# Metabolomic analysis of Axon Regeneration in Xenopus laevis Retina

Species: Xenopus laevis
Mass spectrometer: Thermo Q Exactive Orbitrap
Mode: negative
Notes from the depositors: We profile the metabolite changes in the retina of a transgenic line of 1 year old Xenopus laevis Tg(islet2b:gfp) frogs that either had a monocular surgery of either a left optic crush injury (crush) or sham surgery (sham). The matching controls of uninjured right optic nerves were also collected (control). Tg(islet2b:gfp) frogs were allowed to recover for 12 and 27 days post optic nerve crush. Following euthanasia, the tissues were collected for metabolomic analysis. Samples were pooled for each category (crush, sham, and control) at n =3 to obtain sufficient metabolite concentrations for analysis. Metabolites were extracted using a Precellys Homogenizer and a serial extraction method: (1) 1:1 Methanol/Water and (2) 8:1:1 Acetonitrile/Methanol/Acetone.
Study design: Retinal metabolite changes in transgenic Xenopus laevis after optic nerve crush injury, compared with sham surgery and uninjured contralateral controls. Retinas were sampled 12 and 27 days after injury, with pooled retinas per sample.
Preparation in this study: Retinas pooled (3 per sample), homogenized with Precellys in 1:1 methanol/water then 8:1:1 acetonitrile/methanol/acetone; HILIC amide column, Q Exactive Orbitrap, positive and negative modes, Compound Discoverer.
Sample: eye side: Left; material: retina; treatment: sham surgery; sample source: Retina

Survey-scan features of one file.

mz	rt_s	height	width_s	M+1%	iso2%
262.976	817	1.0e4	5	-	-
214.135	817	9.7e3	5	-	-
238.932	817	9.7e3	5	-	-
330.964	817	9.4e3	5	-	-
200.119	817	9.2e3	6	-	-
140.912	817	8.8e3	7	-	-
196.947	817	8.7e3	6	-	-
264.935	817	8.3e3	6	-	-
256.822	817	8.2e3	13	-	-
219.097	817	8.1e3	6	-	-
135.970	817	8.1e3	4	-	-
108.901	817	8.0e3	6	-	-
316.948	817	7.1e3	5	-	-
142.909	817	6.6e3	6	-	-
182.022	817	6.5e3	5	-	-
116.927	817	6.2e3	6	-	-
137.008	817	6.0e3	5	-	-
415.647	817	5.4e3	13	-	-
197.802	817	5.2e3	9	-	-
222.080	817	4.8e3	6	-	-
163.846	817	4.7e3	10	-	-
250.112	817	4.7e3	6	-	-
167.931	817	4.7e3	10	-	-
179.902	817	4.7e3	6	-	-
384.936	817	4.6e3	5	-	-
146.965	817	4.5e3	7	-	-
261.813	817	4.4e3	14	-	-
174.955	817	4.4e3	7	-	-
161.849	817	4.3e3	10	-	-
166.915	817	4.2e3	12	-	-
166.834	817	4.2e3	9	-	-
197.038	817	3.9e3	7	-	-
157.872	817	3.8e3	10	-	-
206.012	817	3.5e3	13	-	-
278.073	817	3.5e3	7	-	-
332.922	817	3.4e3	10	-	-
150.941	817	3.3e3	6	-	-
281.864	817	3.3e3	10	-	-
325.185	817	3.1e3	10	-	-
231.932	817	3.0e3	9	-	-
231.071	817	3.0e3	6	-	-
168.912	817	2.8e3	8	-	-
156.056	817	2.8e3	9	-	-
87.718	817	2.8e3	9	-	-
171.831	817	2.6e3	6	-	-
215.868	817	2.4e3	13	-	-
145.949	817	2.2e3	8	-	-
339.200	817	2.0e3	8	-	-
238.093	817	1.7e3	12	-	-
197.963	817	1.6e3	10	-	-
789.449	818	1.5e3	10	-	-
92.006	819	3.7e4	4	-	-
92.927	819	2.7e4	5	-	-
102.956	819	2.6e4	5	-	-
381.160	819	1.9e4	7	29	-
94.924	819	1.7e4	4	-	-
200.805	819	1.6e4	7	-	-
93.007	819	1.4e4	5	-	-
286.081	819	1.3e4	7	-	-
94.989	819	1.1e4	7	-	-
107.993	819	8.3e3	4	-	-
116.003	819	8.3e3	5	-	-
280.070	819	4.2e3	6	-	-
70.945	819	3.6e3	9	-	-
254.997	819	3.6e3	8	-	-
144.923	819	3.4e3	6	-	-
298.097	819	3.1e3	5	-	-
162.982	819	3.1e3	7	-	-
240.929	819	2.4e3	10	-	-
246.125	819	1.9e3	8	-	-
87.721	819	1.5e3	7	-	-
87.718	820	2.1e3	10	-	-
193.815	824	3.0e4	3	-	-
205.839	824	2.2e4	3	-	-
207.836	824	2.1e4	3	-	-
161.841	824	1.5e4	3	-	-
158.846	824	1.4e4	3	-	-
159.844	824	1.1e4	3	-	-
166.832	824	7.7e3	4	-	-
203.799	824	5.9e3	4	-	-
219.855	825	1.7e4	3	-	-
221.852	825	1.5e4	3	-	-
127.000	825	1.0e4	3	-	-
248.960	825	9.2e3	4	-	-
136.861	825	7.4e3	3	-	-
129.975	825	4.4e3	4	-	-
194.988	825	3.9e3	4	-	-
134.894	829	9.7e3	4	-	-
205.839	832	4.1e4	4	-	-
221.852	832	4.0e4	4	-	-
207.836	832	3.8e4	4	-	-
136.862	832	3.8e4	4	-	-
82.953	832	3.3e4	5	-	-
198.808	832	2.2e4	4	-	-
161.841	832	1.9e4	5	-	-
381.160	832	1.8e4	4	-	-
158.846	832	1.5e4	4	-	-
136.861	832	1.3e4	4	-	-
209.833	832	1.1e4	4	-	-
148.006	832	1.1e4	4	-	-
